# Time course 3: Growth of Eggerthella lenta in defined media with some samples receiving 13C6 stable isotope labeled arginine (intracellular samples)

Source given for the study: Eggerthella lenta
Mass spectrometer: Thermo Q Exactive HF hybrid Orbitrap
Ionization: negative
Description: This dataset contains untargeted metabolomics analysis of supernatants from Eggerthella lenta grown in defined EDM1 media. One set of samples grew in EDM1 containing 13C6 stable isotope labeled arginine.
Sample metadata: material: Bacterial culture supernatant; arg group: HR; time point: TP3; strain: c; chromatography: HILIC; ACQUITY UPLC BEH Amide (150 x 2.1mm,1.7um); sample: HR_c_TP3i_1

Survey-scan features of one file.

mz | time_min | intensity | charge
134.8651 | 8.91 | 4.5e4 | -
187.8611 | 8.91 | 2.4e4 | -
209.1627 | 8.91 | 2.4e4 | -
225.1657 | 8.91 | 2.1e4 | -
224.9087 | 8.91 | 1.6e4 | -
213.8799 | 8.92 | 1.6e5 | -
197.9633 | 8.92 | 5.3e4 | -
215.8769 | 8.92 | 5.2e4 | 1
229.9011 | 8.92 | 3.2e4 | -
199.8512 | 8.92 | 2.0e4 | -
147.0002 | 8.92 | 1.9e4 | -
168.8364 | 8.92 | 1.7e4 | -
189.8581 | 8.92 | 1.5e4 | -
100.9532 | 8.92 | 1.3e4 | -
147.9630 | 8.94 | 1.4e4 | -
167.9973 | 8.95 | 4.0e4 | -
195.9059 | 8.95 | 3.1e4 | -
170.8334 | 8.95 | 2.2e4 | -
140.9175 | 8.95 | 1.6e4 | -
112.9642 | 8.95 | 1.6e4 | -
240.8710 | 8.95 | 1.4e4 | -
146.9592 | 8.95 | 1.3e4 | -
315.8337 | 8.99 | 1.8e4 | -
144.8914 | 8.99 | 1.6e4 | -
90.9877 | 9.00 | 5.2e4 | -
61.9793 | 9.00 | 2.5e4 | -
328.9042 | 9.00 | 1.6e4 | -
162.8391 | 9.00 | 1.6e4 | -
256.8466 | 9.00 | 1.5e4 | -
113.9263 | 9.01 | 9.5e4 | -
136.8917 | 9.01 | 6.8e4 | -
119.9470 | 9.01 | 6.8e4 | -
258.9160 | 9.01 | 5.7e4 | -
214.8799 | 9.01 | 4.1e4 | 1
102.9569 | 9.01 | 3.4e4 | -
180.8997 | 9.01 | 3.0e4 | -
148.9702 | 9.01 | 2.3e4 | -
160.8421 | 9.01 | 2.0e4 | -
294.8312 | 9.01 | 1.8e4 | -
104.9539 | 9.01 | 1.4e4 | -
169.8341 | 9.01 | 1.3e4 | -
180.9731 | 9.03 | 3.6e4 | -
316.9481 | 9.03 | 2.0e4 | -
146.9387 | 9.04 | 1.8e5 | -
129.9758 | 9.04 | 1.6e5 | -
135.8948 | 9.04 | 2.6e4 | -
201.9062 | 9.05 | 6.7e4 | -
184.9160 | 9.05 | 3.1e4 | -
146.9982 | 9.05 | 2.4e4 | -
324.0324 | 9.05 | 2.3e4 | -
335.8914 | 9.05 | 2.1e4 | -
323.0288 | 9.05 | 2.1e4 | -
167.8368 | 9.05 | 1.4e4 | -
197.8901 | 9.05 | 1.3e4 | -
207.9187 | 9.06 | 3.9e4 | -
220.1513 | 9.06 | 3.3e4 | -
248.9606 | 9.08 | 4.0e4 | -
275.9062 | 9.08 | 1.6e4 | -
285.9088 | 9.08 | 1.6e4 | -
146.9727 | 9.08 | 1.3e4 | -
159.8869 | 9.08 | 1.3e4 | -
326.9036 | 9.09 | 4.9e4 | -
91.0206 | 9.09 | 2.8e4 | -
121.9441 | 9.09 | 2.6e4 | -
243.8995 | 9.09 | 2.5e4 | -
394.8911 | 9.09 | 2.4e4 | -
192.9289 | 9.10 | 5.0e4 | -
260.9163 | 9.10 | 1.6e4 | -
115.9255 | 9.10 | 1.4e4 | -
350.0489 | 9.13 | 1.4e5 | 1
372.0308 | 9.13 | 3.3e4 | -
255.8224 | 9.13 | 3.2e4 | -
257.8194 | 9.13 | 3.1e4 | -
115.9448 | 9.13 | 2.2e4 | -
61.9977 | 9.13 | 1.7e4 | -
116.9528 | 9.13 | 1.7e4 | -
317.8305 | 9.13 | 1.4e4 | -
146.9692 | 9.14 | 2.0e4 | -
147.0002 | 9.14 | 1.7e4 | -
116.9307 | 9.14 | 1.6e4 | -
90.9998 | 9.15 | 1.7e4 | -
117.9287 | 9.17 | 1.5e5 | -
99.9258 | 9.17 | 1.3e5 | -
119.9470 | 9.17 | 6.2e4 | -
78.9591 | 9.17 | 5.8e4 | -
264.8821 | 9.17 | 4.0e4 | -
254.9267 | 9.17 | 2.5e4 | -
136.8631 | 9.17 | 2.1e4 | -
281.8724 | 9.17 | 1.8e4 | -
164.9571 | 9.18 | 1.6e5 | -
181.9473 | 9.18 | 6.5e4 | -
232.9445 | 9.18 | 4.3e4 | -
132.0303 | 9.18 | 3.7e4 | -
154.9283 | 9.18 | 2.8e4 | -
332.8696 | 9.18 | 2.7e4 | -
91.0070 | 9.18 | 2.4e4 | -
236.8876 | 9.18 | 1.6e4 | -
91.0087 | 9.18 | 1.5e4 | -
229.9373 | 9.19 | 1.2e5 | -
161.9137 | 9.19 | 8.8e4 | -
216.8539 | 9.19 | 7.5e4 | -
233.9301 | 9.19 | 6.5e4 | -
316.8537 | 9.19 | 5.3e4 | -
165.0405 | 9.19 | 2.2e4 | -
132.9462 | 9.19 | 2.1e4 | -
217.8542 | 9.19 | 1.7e4 | -
215.8687 | 9.19 | 1.7e4 | -
249.9423 | 9.19 | 1.3e4 | -
296.8202 | 9.21 | 7.8e4 | -
210.9625 | 9.21 | 7.8e4 | -
259.8587 | 9.21 | 5.7e4 | -
188.9418 | 9.21 | 4.7e4 | -
152.0023 | 9.21 | 4.4e4 | -
198.9179 | 9.21 | 3.0e4 | -
186.9340 | 9.21 | 1.9e4 | -
414.8864 | 9.21 | 1.7e4 | -
212.1298 | 9.21 | 1.5e4 | -
444.8200 | 9.22 | 1.1e5 | -
496.8642 | 9.24 | 1.9e4 | -
62.9639 | 9.24 | 1.7e4 | -
586.8549 | 9.25 | 1.7e5 | -
512.8233 | 9.25 | 1.7e5 | -
158.9254 | 9.25 | 1.2e5 | -
73.2313 | 9.25 | 9.2e4 | -
610.8005 | 9.25 | 7.9e4 | -
73.2327 | 9.25 | 7.1e4 | -
414.8462 | 9.25 | 6.4e4 | -
88.0405 | 9.25 | 3.9e4 | -
392.8491 | 9.25 | 3.7e4 | -
782.8085 | 9.25 | 3.2e4 | -
446.8204 | 9.25 | 3.1e4 | -
97.7257 | 9.25 | 2.4e4 | -
212.1322 | 9.25 | 2.4e4 | -
490.8818 | 9.25 | 2.2e4 | -
123.0088 | 9.25 | 1.7e4 | -
198.8934 | 9.26 | 1.0e5 | -
91.0203 | 9.26 | 4.4e4 | -
117.0167 | 9.26 | 2.1e4 | -
212.0175 | 9.26 | 1.6e4 | -
79.9669 | 9.26 | 1.4e4 | -
97.2390 | 9.27 | 5.7e4 | -
96.7014 | 9.27 | 5.2e4 | -
176.0387 | 9.27 | 3.6e4 | -
194.1824 | 9.27 | 2.9e4 | -
195.7155 | 9.27 | 2.4e4 | -
258.0807 | 9.27 | 1.9e4 | -
267.0115 | 9.27 | 1.6e4 | -
194.9363 | 9.28 | 1.0e5 | -
98.0248 | 9.28 | 9.9e4 | -
684.8323 | 9.28 | 8.3e4 | -
78.9466 | 9.28 | 7.0e4 | -
293.0199 | 9.28 | 6.3e4 | -
176.8942 | 9.28 | 5.7e4 | -
198.8992 | 9.28 | 5.3e4 | -
80.9633 | 9.28 | 4.2e4 | -
374.8385 | 9.28 | 3.4e4 | -
428.8567 | 9.28 | 2.6e4 | -
213.0735 | 9.28 | 1.6e4 | -
97.7274 | 9.28 | 1.6e4 | -
98.9560 | 9.28 | 1.6e4 | -
390.7566 | 9.28 | 1.4e4 | -
118.0510 | 9.29 | 2.1e5 | -
194.8953 | 9.29 | 1.6e5 | -
544.7977 | 9.29 | 2.2e4 | -
102.0197 | 9.30 | 1.6e5 | -
130.0509 | 9.30 | 1.5e5 | -
111.0200 | 9.30 | 1.5e5 | -
96.9645 | 9.30 | 8.4e4 | -
78.9457 | 9.30 | 5.0e4 | -
179.8845 | 9.30 | 4.5e4 | -
804.7908 | 9.30 | 2.5e4 | -
141.0305 | 9.30 | 2.4e4 | -
302.3775 | 9.30 | 1.5e4 | -
294.8718 | 9.31 | 1.8e5 | -
706.8141 | 9.31 | 5.8e4 | -
176.8904 | 9.31 | 5.2e4 | -
78.9578 | 9.31 | 4.6e4 | -
508.9946 | 9.31 | 4.1e4 | -
276.8523 | 9.31 | 2.4e4 | -
472.8153 | 9.31 | 1.9e4 | -
233.1548 | 9.31 | 1.9e4 | -
292.8774 | 9.31 | 1.8e4 | -
80.9748 | 9.31 | 1.5e4 | -
642.7749 | 9.32 | 2.2e4 | -
608.9196 | 9.32 | 1.8e4 | -
297.8200 | 9.32 | 1.7e4 | -
510.8596 | 9.33 | 2.0e5 | -
116.0717 | 9.33 | 1.4e5 | -
608.8372 | 9.33 | 1.0e5 | -
542.7970 | 9.33 | 8.1e4 | -
387.8464 | 9.33 | 5.5e4 | -
630.8189 | 9.33 | 4.6e4 | -
289.8693 | 9.33 | 4.2e4 | -
390.8708 | 9.33 | 3.2e4 | -
455.8132 | 9.33 | 2.0e4 | -
411.0175 | 9.33 | 1.9e4 | -
390.8856 | 9.33 | 1.8e4 | -
231.9382 | 9.33 | 1.8e4 | -
129.0558 | 9.34 | 1.1e5 | -
295.8720 | 9.34 | 2.2e4 | -
139.9751 | 9.34 | 1.8e4 | -
439.8180 | 9.34 | 1.6e4 | -
97.2394 | 9.36 | 2.9e4 | -
243.8636 | 9.36 | 2.6e4 | -
145.0506 | 9.36 | 1.8e4 | -
237.8977 | 9.37 | 1.3e5 | -
146.9233 | 9.37 | 2.8e4 | -
362.8754 | 9.37 | 2.5e4 | -
186.9340 | 9.37 | 1.6e4 | -
159.9653 | 9.38 | 1.7e5 | -
232.9312 | 9.38 | 1.3e5 | 1
210.9625 | 9.38 | 4.8e4 | -
335.8749 | 9.38 | 4.6e4 | -
91.0067 | 9.38 | 2.2e4 | -
134.8653 | 9.38 | 2.1e4 | -
341.0484 | 9.38 | 2.0e4 | -
88.9881 | 9.38 | 1.6e4 | -
668.8173 | 9.38 | 1.6e4 | -
117.9191 | 9.38 | 1.4e4 | -
233.9300 | 9.39 | 4.3e4 | -
161.9137 | 9.39 | 4.2e4 | -
188.9419 | 9.39 | 2.8e4 | -
132.8679 | 9.39 | 2.7e4 | -
91.0076 | 9.39 | 1.7e4 | -
252.0393 | 9.40 | 1.0e5 | -
165.0404 | 9.42 | 6.1e4 | -
160.0822 | 9.42 | 4.7e4 | -
155.0593 | 9.42 | 3.6e4 | -
399.2419 | 9.44 | 2.0e5 | -
130.0510 | 9.44 | 1.8e5 | -
404.2586 | 9.44 | 1.6e5 | -
111.0200 | 9.44 | 1.5e5 | -
174.1016 | 9.44 | 1.1e5 | -
178.4508 | 9.44 | 1.0e5 | -
179.8021 | 9.44 | 1.0e5 | -
360.2534 | 9.44 | 9.0e4 | -
242.1204 | 9.44 | 8.6e4 | -
538.3855 | 9.44 | 7.5e4 | -
156.0779 | 9.44 | 5.5e4 | -
456.2307 | 9.44 | 4.9e4 | -
215.1013 | 9.44 | 3.7e4 | -
89.8147 | 9.44 | 3.5e4 | -
137.0356 | 9.44 | 3.0e4 | -
293.1178 | 9.44 | 2.6e4 | -
132.9234 | 9.44 | 2.6e4 | -
247.1122 | 9.44 | 1.5e5 | -
584.3912 | 9.44 | 1.4e5 | -
719.5213 | 9.44 | 1.4e5 | -
579.3744 | 9.44 | 1.3e5 | -
271.0815 | 9.44 | 1.0e5 | -
276.0982 | 9.44 | 7.7e4 | -
533.3685 | 9.44 | 7.4e4 | -
631.3460 | 9.44 | 6.3e4 | -
90.9877 | 9.44 | 5.8e4 | -
451.2137 | 9.44 | 5.7e4 | -
183.1129 | 9.44 | 5.6e4 | -
334.1943 | 9.44 | 5.2e4 | -
422.2523 | 9.44 | 4.3e4 | -
98.9392 | 9.44 | 4.0e4 | -
406.2594 | 9.44 | 3.9e4 | -
381.2388 | 9.44 | 3.3e4 | -
74.0242 | 9.44 | 3.3e4 | -
325.0551 | 9.46 | 2.6e4 | -
119.0728 | 9.46 | 2.2e4 | -
636.3632 | 9.47 | 6.5e4 | -
602.3853 | 9.47 | 3.8e4 | -
113.0736 | 9.47 | 2.8e4 | -
118.9263 | 9.47 | 2.1e4 | -
129.9364 | 9.47 | 2.1e4 | -
135.0299 | 9.49 | 8.2e4 | -
735.3438 | 9.49 | 5.3e4 | -
577.1928 | 9.49 | 3.9e4 | -
479.2156 | 9.49 | 2.9e4 | -
833.3196 | 9.49 | 1.9e4 | -
184.8901 | 9.49 | 1.5e4 | -
555.2108 | 9.50 | 1.8e5 | -
117.9287 | 9.50 | 1.4e5 | 1
132.0302 | 9.50 | 4.7e4 | -
217.0580 | 9.50 | 4.3e4 | -
549.1908 | 9.50 | 2.9e4 | -
105.0194 | 9.50 | 1.4e4 | -
653.1882 | 9.51 | 6.8e4 | -
252.0393 | 9.51 | 4.9e4 | -
133.0507 | 9.51 | 2.3e4 | -
68.0142 | 9.51 | 1.4e4 | -
375.0787 | 9.52 | 1.5e5 | -
299.0836 | 9.52 | 7.3e4 | -
133.0143 | 9.52 | 4.1e4 | -
751.1653 | 9.52 | 3.1e4 | -
340.0973 | 9.52 | 1.6e4 | -
165.0195 | 9.52 | 1.5e4 | -
473.0558 | 9.54 | 1.6e5 | -
397.0607 | 9.54 | 5.8e4 | -
571.0329 | 9.54 | 4.8e4 | -
96.9665 | 9.54 | 4.2e4 | -
675.1699 | 9.54 | 2.2e4 | -
145.0983 | 9.54 | 2.0e4 | -
467.0357 | 9.54 | 1.6e4 | -
773.1472 | 9.54 | 1.5e4 | -
593.0154 | 9.55 | 3.5e4 | -
231.9998 | 9.55 | 1.9e4 | -
88.9881 | 9.55 | 1.7e4 | -
191.0199 | 9.55 | 1.6e4 | -
91.0004 | 9.56 | 1.7e4 | -
495.0380 | 9.57 | 4.4e4 | -
334.0016 | 9.57 | 1.4e4 | -
212.0205 | 9.57 | 1.4e4 | -
428.9981 | 9.57 | 1.3e4 | -
114.9341 | 9.58 | 6.1e4 | -
171.9106 | 9.58 | 2.1e4 | -
234.0765 | 9.58 | 1.9e4 | -
387.9735 | 9.58 | 1.6e4 | -
323.0333 | 9.58 | 1.5e4 | -
690.9923 | 9.58 | 1.5e4 | -
385.9729 | 9.58 | 1.4e4 | -
526.9751 | 9.58 | 1.4e4 | -
314.9057 | 9.61 | 1.7e5 | -
412.8829 | 9.61 | 1.3e5 | -
132.9463 | 9.61 | 3.4e4 | -
196.9509 | 9.61 | 2.4e4 | -
282.0299 | 9.61 | 1.5e4 | -
485.9505 | 9.61 | 1.3e4 | -
130.0510 | 9.62 | 1.4e5 | -
117.0419 | 9.62 | 1.4e4 | -
362.8757 | 9.64 | 4.6e4 | 1
510.8599 | 9.64 | 2.7e4 | -
390.9008 | 9.64 | 2.5e4 | -
80.9748 | 9.64 | 1.6e4 | -
118.0510 | 9.65 | 1.6e5 | -
178.8844 | 9.65 | 7.2e4 | -
210.9626 | 9.65 | 4.6e4 | -
98.9392 | 9.65 | 2.3e4 | -
174.9470 | 9.65 | 1.6e4 | -
192.9289 | 9.66 | 1.7e5 | -
146.9236 | 9.66 | 1.0e5 | -
197.8951 | 9.66 | 1.0e5 | -
90.9337 | 9.66 | 6.5e4 | -
194.9245 | 9.66 | 6.0e4 | -
194.9005 | 9.66 | 4.5e4 | -
296.8718 | 9.66 | 4.5e4 | -
148.9188 | 9.66 | 4.4e4 | -
446.8207 | 9.66 | 3.7e4 | -
92.9291 | 9.66 | 2.5e4 | -
259.8586 | 9.66 | 2.2e4 | -
266.8824 | 9.66 | 2.1e4 | -
148.9391 | 9.66 | 1.7e4 | -
203.9368 | 9.66 | 1.5e4 | -
250.8665 | 9.66 | 1.3e4 | -
198.8946 | 9.67 | 5.7e4 | -
348.8435 | 9.67 | 3.6e4 | -
154.9050 | 9.67 | 3.1e4 | -
566.7798 | 9.67 | 1.5e4 | -
105.9895 | 9.67 | 1.5e4 | -
468.8027 | 9.69 | 2.2e4 | -
544.7978 | 9.69 | 1.5e4 | -
298.8674 | 9.69 | 1.5e4 | -
134.8652 | 9.71 | 2.8e4 | -
390.8708 | 9.71 | 2.7e4 | -
318.8538 | 9.71 | 2.3e4 | -
200.8903 | 9.71 | 2.2e4 | -
448.8159 | 9.71 | 1.3e4 | -
237.8978 | 9.73 | 5.9e4 | -
357.0438 | 9.73 | 2.4e4 | -
132.8679 | 9.74 | 4.9e4 | -
231.9952 | 9.74 | 2.8e4 | -
116.9516 | 9.74 | 1.8e4 | -
231.9210 | 9.74 | 1.7e4 | -
370.8258 | 9.74 | 1.5e4 | -
212.1308 | 9.74 | 1.5e4 | -
118.0510 | 9.75 | 1.5e5 | -
231.9452 | 9.75 | 1.8e4 | -
115.8988 | 9.75 | 1.5e4 | -
116.9064 | 9.75 | 1.5e4 | -
117.9287 | 9.76 | 1.2e5 | -
90.9885 | 9.76 | 4.3e4 | -
231.8700 | 9.76 | 2.2e4 | -
231.9991 | 9.76 | 2.0e4 | -
98.9491 | 9.76 | 1.5e4 | -
195.9059 | 9.76 | 1.5e4 | -
299.9193 | 9.76 | 1.4e4 | -
257.0459 | 9.78 | 5.9e4 | -
91.0201 | 9.78 | 5.1e4 | -
118.9269 | 9.78 | 3.5e4 | -
193.9269 | 9.78 | 2.8e4 | -
532.8422 | 9.78 | 2.7e4 | -
355.0229 | 9.78 | 2.6e4 | -
117.0425 | 9.78 | 1.4e4 | -
91.0075 | 9.80 | 1.9e4 | -
216.9286 | 9.84 | 2.0e5 | -
118.0510 | 9.84 | 1.7e5 | -
164.9571 | 9.84 | 1.5e5 | -
146.9660 | 9.84 | 1.2e5 | -
181.9473 | 9.84 | 5.2e4 | -
336.8877 | 9.84 | 5.2e4 | -
179.8922 | 9.84 | 4.8e4 | -
294.8716 | 9.84 | 4.7e4 | -
96.9518 | 9.84 | 4.7e4 | -
316.8537 | 9.84 | 4.2e4 | -
296.8202 | 9.84 | 4.2e4 | 1
434.8649 | 9.84 | 4.1e4 | -
